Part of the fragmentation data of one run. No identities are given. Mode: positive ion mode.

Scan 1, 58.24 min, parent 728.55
|m/z|int|
|-----|-----|
|339.3402|20|
|364.3223|15|
|365.3009|17|
|366.3083|7|
|390.2931|100|
|587.5932|18|
|710.6173|20|

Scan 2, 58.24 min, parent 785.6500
|m/z|int|
|-----|-----|
|184.0839|100|
|725.5710|16|
|726.6208|24|
|767.7487|16|

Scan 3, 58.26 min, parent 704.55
|m/z|int|
|-----|-----|
|227.2133|6|
|311.2920|10|
|314.2919|6|
|339.3102|8|
|340.3208|13|
|341.3101|8|
|364.2988|38|
|365.2861|48|
|366.2671|27|
|390.2911|23|
|391.2740|39|
|392.2424|24|
|563.5317|100|
|686.5849|30|

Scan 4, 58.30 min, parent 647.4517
|m/z|int|
|-----|-----|
|479.2273|9|
|479.2766|8|
|535.2609|11|
|535.3354|100|
|591.3442|27|
|591.4139|15|

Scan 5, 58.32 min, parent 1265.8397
|m/z|int|
|-----|-----|
|419.2548|14|
|440.9392|18|
|742.7999|11|
|796.6992|17|
|812.7740|14|
|824.5020|10|
|825.7379|14|
|826.7213|100|
|1042.1731|14|
|1044.1326|21|
|1111.5690|25|
|1230.7500|17|
|1235.8073|13|
|1248.0315|49|

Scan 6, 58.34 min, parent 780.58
|m/z|int|
|-----|-----|
|389.4215|14|
|390.3530|67|
|391.3221|71|
|392.3075|31|
|393.2988|4|
|394.3371|3|
|638.7886|5|
|639.6694|100|
|761.7699|6|
|762.6982|19|

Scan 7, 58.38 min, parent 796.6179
|m/z|int|
|-----|-----|
|184.0615|100|
|654.6678|11|
|655.6390|74|

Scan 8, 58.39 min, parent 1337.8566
|m/z|int|
|-----|-----|
|630.8256|51|
|648.6567|25|
|768.5767|17|
|770.7131|33|
|772.7797|100|
|796.8880|20|
|954.8830|34|
|972.9780|29|
|1116.9916|98|
|1133.8799|16|
|1134.9252|52|
|1175.7717|21|
|1319.9987|89|
|1321.0969|18|

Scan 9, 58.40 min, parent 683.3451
|m/z|int|
|-----|-----|
|291.2681|17|
|309.2928|90|
|339.9748|28|
|401.4420|3|
|627.4910|10|
|665.0665|12|
|666.2785|100|

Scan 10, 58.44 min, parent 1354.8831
|m/z|int|
|-----|-----|
|566.6725|11|
|567.6498|6|
|746.6202|4|
|770.7752|8|
|786.6605|16|
|787.6326|9|
|788.6567|100|
|789.6456|71|
|800.6824|3|
|1337.7731|7|

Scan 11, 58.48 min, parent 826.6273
|m/z|int|
|-----|-----|
|184.0408|100|
|307.2408|9|
|309.2893|12|
|641.5999|6|
|767.5563|18|

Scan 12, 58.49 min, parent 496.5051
|m/z|int|
|-----|-----|
|123.0809|7|
|167.1529|6|
|403.4299|3|
|422.4946|7|
|440.3130|5|
|443.4569|10|
|461.4760|100|
|478.4859|28|
|479.4366|53|

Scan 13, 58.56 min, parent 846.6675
|m/z|int|
|-----|-----|
|184.0222|35|
|660.8524|9|
|661.6942|73|
|705.6147|100|
|787.5632|15|
|788.6733|26|
|828.8113|3|

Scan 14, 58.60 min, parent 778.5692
|m/z|int|
|-----|-----|
|361.2902|4|
|364.2883|13|
|387.3739|15|
|389.4560|42|
|390.3221|100|
|391.0061|4|
|392.3076|45|
|393.3257|7|
|415.3512|6|
|418.3414|17|
|637.6084|37|
|760.6620|26|

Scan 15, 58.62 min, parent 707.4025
|m/z|int|
|-----|-----|
|184.1769|6|
|322.0159|34|
|333.3318|27|
|351.3325|100|
|566.6879|10|
|688.6538|5|
|689.7922|19|
|690.4339|53|

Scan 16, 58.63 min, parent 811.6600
|m/z|int|
|-----|-----|
|184.0891|100|
|627.6738|9|
|628.5900|8|
|751.6287|59|
|752.6245|47|
|753.5969|6|
|793.7132|16|

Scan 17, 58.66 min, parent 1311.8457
|m/z|int|
|-----|-----|
|566.7395|12|
|746.6867|100|
|747.4879|3|
|772.7974|18|
|774.6855|5|
|788.8030|47|
|928.9972|6|
|971.6783|3|
|1090.9688|6|
|1294.0499|19|
|1311.8315|4|

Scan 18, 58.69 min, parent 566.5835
|m/z|int|
|-----|-----|
|228.1010|1|
|268.2992|1|
|282.3144|1|
|296.2936|3|
|296.3300|24|
|297.3330|1|
|300.3250|4|
|310.3091|26|
|311.3128|1|
|314.3038|1|
|338.3403|1|
|548.5742|13|
|549.5777|1|
|566.5843|100|

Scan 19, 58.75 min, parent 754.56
|m/z|int|
|-----|-----|
|361.2592|15|
|362.2792|26|
|363.2723|15|
|365.2738|5|
|390.2822|8|
|391.4807|4|
|392.3512|72|
|393.3168|100|
|394.3013|58|
|613.5513|73|
|735.7568|6|
|736.6004|36|

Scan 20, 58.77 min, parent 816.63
|m/z|int|
|-----|-----|
|184.0411|100|
|185.0842|27|
|186.0603|11|
|675.6125|4|
|773.6017|8|

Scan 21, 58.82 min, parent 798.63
|m/z|int|
|-----|-----|
|184.0863|100|
|185.0293|14|
|656.6447|4|
|657.6976|11|

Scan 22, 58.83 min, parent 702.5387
|m/z|int|
|-----|-----|
|311.2872|7|
|313.2991|9|
|339.3246|26|
|364.2918|100|
|390.3174|53|
|392.2956|36|
|684.6008|26|

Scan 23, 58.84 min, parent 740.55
|m/z|int|
|-----|-----|
|266.2259|3|
|350.2700|4|
|363.4411|12|
|364.2752|100|
|370.4232|31|
|371.4050|9|
|377.2912|40|
|378.2608|31|
|599.5740|3|
|722.5596|21|

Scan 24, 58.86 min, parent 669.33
|m/z|int|
|-----|-----|
|277.2698|4|
|283.3098|4|
|295.2328|34|
|311.2413|6|
|339.9757|11|
|557.4023|9|
|613.4778|100|
|650.7106|12|
|652.1409|56|

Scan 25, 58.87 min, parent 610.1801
|m/z|int|
|-----|-----|
|147.0649|4|
|149.0441|14|
|221.0833|31|
|239.0939|10|
|266.9978|12|
|281.0498|20|
|285.0083|20|
|299.0605|13|
|344.9750|3|
|355.0684|100|
|400.9826|15|
|415.0349|10|
|418.9929|3|

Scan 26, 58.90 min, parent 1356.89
|m/z|int|
|-----|-----|
|567.6460|3|
|568.7684|9|
|788.6871|88|
|789.6954|100|
|790.6650|30|
|791.7477|6|

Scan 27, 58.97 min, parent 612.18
|m/z|int|
|-----|-----|
|149.0441|20|
|221.0834|36|
|223.0798|13|
|239.0939|11|
|266.9980|12|
|281.0498|17|
|283.0468|14|
|285.0084|17|
|287.0050|13|
|355.0684|61|
|356.0688|37|
|357.0658|100|
|402.9806|19|
|417.0331|13|

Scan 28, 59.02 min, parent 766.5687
|m/z|int|
|-----|-----|
|184.0842|5|
|280.2922|4|
|364.2817|6|
|376.3000|5|
|378.2954|100|
|389.3395|47|
|390.3039|48|
|403.3620|3|
|404.3306|4|
|406.3150|4|
|611.5843|10|
|625.5826|12|
|748.6147|30|

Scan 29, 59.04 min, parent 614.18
|m/z|int|
|-----|-----|
|149.0442|16|
|221.0832|27|
|222.0837|13|
|223.0797|27|
|283.0468|17|
|287.0053|21|
|301.0576|13|
|355.0686|24|
|356.0690|25|
|357.0660|100|
|358.0662|48|
|359.0639|55|
|402.9808|14|
|404.9784|15|

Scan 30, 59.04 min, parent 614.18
|m/z|int|
|-----|-----|
|223.0627|5|
|264.3055|6|
|265.2997|5|
|283.0943|6|
|355.0991|16|
|356.1246|26|
|357.1079|100|
|358.0896|48|
|359.0948|74|
|373.0998|7|
|557.4892|4|
|581.0991|13|
|595.5717|4|
|597.0517|12|

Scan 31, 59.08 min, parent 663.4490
|m/z|int|
|-----|-----|
|439.2015|13|
|495.2636|100|
|551.3265|76|
|607.3887|22|

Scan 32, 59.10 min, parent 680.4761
|m/z|int|
|-----|-----|
|353.4242|3|
|567.1695|3|
|622.7547|4|
|623.5954|10|
|624.4848|22|
|645.8633|4|
|662.8727|29|
|663.6094|100|

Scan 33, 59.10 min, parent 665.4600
|m/z|int|
|-----|-----|
|440.2043|11|
|441.2084|11|
|495.2643|13|
|496.2668|74|
|497.2693|100|
|551.3276|4|
|552.3297|41|
|553.3328|95|
|608.3884|6|
|609.3956|31|

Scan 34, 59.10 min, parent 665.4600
|m/z|int|
|-----|-----|
|552.4261|6|
|553.4078|12|
|608.4928|26|
|609.4350|100|

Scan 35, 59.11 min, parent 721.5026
|m/z|int|
|-----|-----|
|184.0725|100|
|185.0762|18|
|186.0778|3|
|495.2584|3|
|551.3234|5|
|581.5371|11|

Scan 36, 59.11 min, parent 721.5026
|m/z|int|
|-----|-----|
|184.0582|100|
|185.0939|19|
|186.0836|3|
|579.6388|9|
|580.6697|31|
|581.6841|60|
|663.4920|42|
|705.6831|7|

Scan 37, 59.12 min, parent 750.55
|m/z|int|
|-----|-----|
|184.0864|17|
|361.3327|10|
|364.3022|51|
|387.3527|22|
|390.2601|52|
|606.7246|10|
|607.6544|44|
|608.6149|41|
|609.6481|100|
|627.7164|8|
|663.4362|35|
|707.5977|36|
|732.1062|10|
|732.7211|10|

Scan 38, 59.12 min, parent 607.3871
|m/z|int|
|-----|-----|
|383.1393|4|
|439.2017|32|
|495.2638|100|
|496.2658|5|
|551.3271|22|

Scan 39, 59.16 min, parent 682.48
|m/z|int|
|-----|-----|
|147.0477|6|
|337.3418|5|
|411.2954|29|
|425.3540|6|
|535.6084|8|
|536.9279|7|
|537.8207|7|
|549.4778|14|
|581.4984|9|
|622.5994|6|
|629.5244|6|
|664.6731|49|
|665.6067|100|
|673.5759|15|

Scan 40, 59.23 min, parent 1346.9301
|m/z|int|
|-----|-----|
|325.7560|10|
|609.7059|21|
|639.7607|10|
|656.7072|51|
|657.8871|23|
|665.4477|19|
|820.1381|14|
|980.8990|27|
|981.8967|32|
|1142.9524|8|
|1143.9786|100|
|1160.1677|13|
|1185.0884|23|
|1290.0088|17|

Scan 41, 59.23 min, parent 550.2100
|m/z|int|
|-----|-----|
|95.0849|3|
|147.0651|8|
|149.0442|25|
|207.0316|12|
|221.0835|100|
|225.0421|26|
|239.0939|28|
|264.2674|17|
|265.2708|17|
|281.0500|23|
|295.1018|35|
|299.0607|15|
|355.0687|9|
|369.1202|27|

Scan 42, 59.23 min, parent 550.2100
|m/z|int|
|-----|-----|
|221.0816|33|
|265.3306|4|
|295.1081|17|
|369.0741|28|
|443.0419|18|
|495.3871|8|
|517.2769|4|
|531.5144|9|
|533.0672|100|

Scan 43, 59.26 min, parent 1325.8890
|m/z|int|
|-----|-----|
|439.2669|7|
|440.2539|4|
|495.3388|31|
|496.3212|18|
|551.3743|25|
|552.4020|17|
|607.4494|35|
|608.4472|27|
|663.5521|100|
|664.5477|88|

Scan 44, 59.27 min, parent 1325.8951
|m/z|int|
|-----|-----|
|139.9445|6|
|163.1310|7|
|163.1528|6|
|193.8921|7|
|247.1937|5|
|387.1042|6|
|439.1998|9|
|495.2638|93|
|551.3278|100|
|551.9218|4|
|607.3885|48|
|686.8349|6|
|848.0410|5|
|944.3253|5|

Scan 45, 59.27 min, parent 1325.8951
|m/z|int|
|-----|-----|
|439.2035|6|
|495.2602|26|
|551.3116|23|
|607.3801|34|
|663.4645|100|

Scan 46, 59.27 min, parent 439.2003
|m/z|int|
|-----|-----|
|327.0768|100|
|328.0803|13|
|383.1394|40|
|384.1429|6|
|439.2018|6|

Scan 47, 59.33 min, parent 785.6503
|m/z|int|
|-----|-----|
|184.0888|100|
|644.6794|24|
|767.7473|17|

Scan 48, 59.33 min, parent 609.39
|m/z|int|
|-----|-----|
|282.2787|6|
|310.3087|5|
|343.3305|7|
|353.3506|3|
|371.3615|5|
|440.2048|10|
|441.2086|12|
|495.2675|7|
|496.2672|53|
|497.2698|100|
|552.3302|15|
|553.3326|69|
|591.5819|4|
|609.3943|11|

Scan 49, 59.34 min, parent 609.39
|m/z|int|
|-----|-----|
|355.1063|21|
|496.3831|3|
|497.3438|7|
|552.3735|27|
|553.3691|100|
|591.6568|8|

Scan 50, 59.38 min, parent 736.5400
|m/z|int|
|-----|-----|
|184.0726|100|
|185.0762|22|
|186.0763|7|
|266.2832|7|
|283.2615|5|
|284.2649|3|
|292.2978|3|
|294.3147|4|
|551.3170|4|

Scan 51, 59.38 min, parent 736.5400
|m/z|int|
|-----|-----|
|184.0885|82|
|185.1568|24|
|186.0830|6|
|266.2490|17|
|283.3316|26|
|284.3051|26|
|465.4955|6|
|551.6453|11|
|607.3038|7|
|612.7030|5|
|663.5339|100|
|701.7111|4|
|718.7687|7|
|719.6757|9|

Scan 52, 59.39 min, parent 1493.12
|m/z|int|
|-----|-----|
|605.6066|100|
|606.5848|88|
|746.5234|62|
|747.6213|57|

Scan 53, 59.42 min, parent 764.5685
|m/z|int|
|-----|-----|
|184.0498|100|
|185.0837|26|
|186.0404|10|
|361.3647|8|
|378.4129|4|
|404.3705|19|
|579.5945|64|
|584.7144|5|
|663.5663|7|
|665.6272|3|
|746.7741|7|

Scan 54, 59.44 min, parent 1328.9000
|m/z|int|
|-----|-----|
|495.2600|16|
|496.2661|26|
|497.2706|16|
|551.3535|12|
|552.3270|21|
|553.3077|15|
|607.4714|14|
|608.4377|34|
|609.4141|25|
|610.4033|12|
|663.4629|29|
|664.4939|100|
|665.4987|94|
|666.5400|40|

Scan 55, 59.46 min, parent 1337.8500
|m/z|int|
|-----|-----|
|630.7680|67|
|766.6887|25|
|814.6320|35|
|852.0369|41|
|954.9926|100|
|971.7726|33|
|972.7880|82|
|1046.5992|37|
|1072.9456|30|
|1116.8972|80|
|1133.9674|48|
|1134.9447|71|
|1301.2179|31|
|1319.9795|66|

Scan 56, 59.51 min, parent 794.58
|m/z|int|
|-----|-----|
|120.9654|5|
|124.9991|4|
|132.1377|16|
|164.0074|5|
|184.0725|100|
|264.2672|4|
|631.5639|6|
|653.5449|14|

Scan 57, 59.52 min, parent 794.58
|m/z|int|
|-----|-----|
|184.0805|18|
|404.3581|5|
|405.2747|6|
|613.6551|7|
|614.7408|3|
|631.7620|3|
|639.6000|4|
|652.7432|4|
|653.6005|100|
|654.2063|4|
|734.6282|5|
|735.6627|7|
|751.5922|21|

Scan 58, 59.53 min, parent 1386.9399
|m/z|int|
|-----|-----|
|713.3711|5|
|725.4209|5|
|814.9648|6|
|817.7321|12|
|855.7620|5|
|1016.8097|4|
|1020.9354|35|
|1021.9148|36|
|1023.0607|43|
|1182.8125|10|
|1183.9165|100|
|1185.0581|28|
|1216.4705|8|

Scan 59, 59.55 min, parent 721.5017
|m/z|int|
|-----|-----|
|184.1439|100|
|185.2144|19|
|258.0387|11|
|549.6687|20|
|579.7172|28|
|580.6141|99|
|607.7592|23|
|663.7487|5|
|664.6270|6|
|665.5411|13|

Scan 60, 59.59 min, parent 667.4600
|m/z|int|
|-----|-----|
|192.9683|3|
|295.2282|4|
|441.2078|13|
|442.2093|21|
|443.2145|10|
|496.2684|8|
|497.2692|41|
|498.2722|100|
|499.2766|72|
|522.2151|4|
|553.3329|8|
|554.3349|35|
|555.3370|38|
|611.4030|10|

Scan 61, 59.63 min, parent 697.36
|m/z|int|
|-----|-----|
|305.3503|21|
|323.3412|100|
|340.0138|27|
|679.1424|11|
|680.3602|81|

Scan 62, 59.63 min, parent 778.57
|m/z|int|
|-----|-----|
|387.3478|34|
|390.3405|6|
|392.3275|100|
|392.9479|3|
|418.3464|8|
|637.6509|6|
|760.6796|17|

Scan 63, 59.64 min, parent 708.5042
|m/z|int|
|-----|-----|
|439.2013|5|
|495.2632|65|
|551.3259|100|
|607.3880|62|
|663.4506|14|

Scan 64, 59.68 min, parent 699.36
|m/z|int|
|-----|-----|
|153.1401|3|
|305.2910|30|
|323.3042|71|
|324.3210|33|
|325.3171|42|
|339.9883|15|
|341.1560|12|
|341.9624|31|
|680.6783|14|
|681.5154|37|
|682.4332|100|

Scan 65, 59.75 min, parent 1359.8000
|m/z|int|
|-----|-----|
|994.9062|100|
|995.8467|50|
|1156.9338|85|
|1157.8790|38|
|1342.4225|4|

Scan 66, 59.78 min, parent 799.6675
|m/z|int|
|-----|-----|
|184.0458|100|
|185.0330|11|
|757.6149|12|
|781.8374|6|
|782.7968|11|

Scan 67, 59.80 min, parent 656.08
|m/z|int|
|-----|-----|
|203.2301|14|
|264.2306|14|
|341.3732|19|
|367.4363|9|
|369.3101|32|
|371.4394|22|
|373.4070|8|
|428.5151|9|
|567.6654|12|
|599.5765|29|
|600.6151|10|
|637.7036|100|
|638.7088|65|
|639.7433|23|

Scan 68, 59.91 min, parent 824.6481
|m/z|int|
|-----|-----|
|184.0539|100|
|185.0043|3|
|454.5275|12|
|455.5399|6|
|683.6605|20|
|765.6403|5|
|807.3710|3|

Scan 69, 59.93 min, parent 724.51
|m/z|int|
|-----|-----|
|311.3787|36|
|361.2874|27|
|364.2884|100|
|577.5947|4|
|600.5623|4|
|663.5403|16|
|664.5545|13|
|665.5771|60|
|667.5176|23|
|668.5682|28|
|681.6905|8|
|705.7511|6|
|706.6846|23|
|707.7465|14|

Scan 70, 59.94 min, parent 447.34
|m/z|int|
|-----|-----|
|85.0987|26|
|99.0702|21|
|141.1115|86|
|149.0210|6|
|289.0913|100|
|307.1584|31|

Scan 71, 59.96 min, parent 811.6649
|m/z|int|
|-----|-----|
|184.0603|100|
|670.6773|13|
|751.5935|11|
|752.5856|8|
|793.6998|21|

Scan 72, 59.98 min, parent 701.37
|m/z|int|
|-----|-----|
|307.2925|7|
|324.3179|26|
|327.3463|5|
|341.0479|4|
|342.0265|9|
|342.9763|10|
|641.8201|4|
|643.8422|3|
|682.6458|15|
|684.1222|100|

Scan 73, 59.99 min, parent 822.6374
|m/z|int|
|-----|-----|
|184.0531|55|
|681.6427|100|
|762.6227|5|
|763.6287|12|

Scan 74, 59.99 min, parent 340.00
|m/z|int|
|-----|-----|
|91.0078|8|
|104.0158|4|
|105.0236|7|
|107.0535|4|
|121.0185|7|
|124.0221|4|
|130.9908|100|
|196.9822|16|
|218.9840|8|
|230.0198|8|
|263.0102|4|
|276.0414|75|
|309.9929|3|
|340.0031|87|

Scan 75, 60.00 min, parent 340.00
|m/z|int|
|-----|-----|
|104.0342|14|
|131.0149|4|
|139.1773|4|
|149.0915|4|
|197.0740|8|
|219.0160|16|
|248.2541|4|
|263.0609|20|
|266.2529|4|
|276.0309|100|
|284.2718|4|
|305.3007|6|
|322.3267|8|
|323.3937|7|

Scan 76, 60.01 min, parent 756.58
|m/z|int|
|-----|-----|
|363.6762|6|
|364.3719|63|
|365.3194|78|
|366.3173|36|
|391.3889|18|
|392.3771|46|
|393.3686|42|
|394.3398|11|
|615.0686|4|
|615.6996|100|
|737.7792|5|
|738.7079|33|

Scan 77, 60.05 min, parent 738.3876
|m/z|int|
|-----|-----|
|266.2579|89|
|267.2773|94|
|295.2582|22|
|311.3768|79|
|378.3223|75|
|482.3950|72|
|553.5787|18|
|663.4841|36|
|682.6114|26|
|694.6261|17|
|695.5964|86|
|703.7479|29|
|720.5734|100|
|721.5371|37|

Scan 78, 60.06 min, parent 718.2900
|m/z|int|
|-----|-----|
|184.0839|43|
|365.3847|4|
|378.4052|8|
|379.3144|9|
|380.4144|3|
|392.3521|4|
|393.4156|5|
|577.5968|100|
|699.7319|10|
|700.7167|12|

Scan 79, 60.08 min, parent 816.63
|m/z|int|
|-----|-----|
|184.0543|100|
|185.0280|27|
|186.0282|10|
|432.3717|3|
|631.5953|36|
|773.4623|4|

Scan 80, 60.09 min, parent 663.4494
|m/z|int|
|-----|-----|
|439.2012|13|
|495.2635|100|
|551.3264|76|
|607.3887|21|

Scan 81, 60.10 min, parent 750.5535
|m/z|int|
|-----|-----|
|184.0877|76|
|185.1624|32|
|361.4406|38|
|364.3121|73|
|375.3126|10|
|387.3528|34|
|390.3037|80|
|565.1597|15|
|607.3099|30|
|663.4438|100|
|715.7434|13|
|732.1472|19|
|732.7560|64|
|733.8579|31|

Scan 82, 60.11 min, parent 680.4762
|m/z|int|
|-----|-----|
|311.3792|61|
|537.5395|7|
|599.8112|5|
|617.5822|4|
|623.2998|5|
|624.3143|9|
|625.6804|3|
|635.7289|4|
|644.8024|12|
|645.7562|10|
|662.7592|43|
|663.6486|100|

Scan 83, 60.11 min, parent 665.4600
|m/z|int|
|-----|-----|
|440.2042|11|
|441.2079|11|
|495.2629|13|
|496.2668|70|
|497.2697|100|
|551.3242|4|
|552.3297|43|
|553.3326|96|
|608.3886|6|
|609.3949|33|

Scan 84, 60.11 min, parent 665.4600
|m/z|int|
|-----|-----|
|552.4174|5|
|553.3907|12|
|608.4918|24|
|609.4339|100|

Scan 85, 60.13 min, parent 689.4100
|m/z|int|
|-----|-----|
|95.0848|4|
|97.1003|4|
|109.1004|5|
|111.1166|5|
|123.1160|6|
|164.9601|3|
|184.0717|15|
|331.6899|3|
|383.1158|5|
|521.3158|13|
|576.3624|5|
|577.3777|53|
|633.4385|100|
|643.3656|4|

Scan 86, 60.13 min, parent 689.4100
|m/z|int|
|-----|-----|
|577.4473|8|
|632.6663|9|
|633.4779|100|
|670.5829|3|
|671.6656|25|
|672.5790|4|

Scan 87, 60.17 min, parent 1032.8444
|m/z|int|
|-----|-----|
|179.9662|6|
|221.0961|5|
|281.2459|11|
|289.9830|6|
|309.2771|100|
|337.3083|73|
|370.4025|44|
|428.4966|6|
|469.8483|5|
|657.8296|6|
|667.8004|7|
|732.9001|5|
|840.3613|6|
|916.5245|5|

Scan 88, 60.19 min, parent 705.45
|m/z|int|
|-----|-----|
|184.0583|64|
|185.1246|11|
|392.3144|35|
|393.3461|33|
|561.4824|8|
|564.5851|51|
|645.7316|9|
|647.8018|14|
|648.8214|8|
|649.5810|13|
|669.8121|17|
|686.8558|39|
|687.7090|100|
|688.6966|11|

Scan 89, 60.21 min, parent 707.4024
|m/z|int|
|-----|-----|
|184.0610|33|
|185.0928|4|
|322.0245|100|
|333.3579|27|
|351.3455|84|
|651.6856|5|
|688.7505|4|
|689.7135|26|
|690.4340|90|

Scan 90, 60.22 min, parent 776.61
|m/z|int|
|-----|-----|
|184.0825|100|
|185.0441|3|
|385.3302|5|
|386.2662|5|
|390.2775|4|
|392.2637|17|
|511.3040|4|
|591.5982|18|
|635.6405|14|
|653.6426|7|
|733.5787|94|
|758.7593|6|

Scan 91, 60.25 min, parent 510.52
|m/z|int|
|-----|-----|
|454.3978|3|
|475.5046|8|
|493.5125|100|

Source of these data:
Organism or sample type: Homo sapiens
MS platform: LTQ Orbitrap Velos
This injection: time: 0 h; extract: MPLEx chloroform phase (lipids); method: lipidomics, positive mode, HSS T3 column, LTQ Orbitrap Velos; material: primary human microvascular endothelial cells; treatment: mock infection
Title: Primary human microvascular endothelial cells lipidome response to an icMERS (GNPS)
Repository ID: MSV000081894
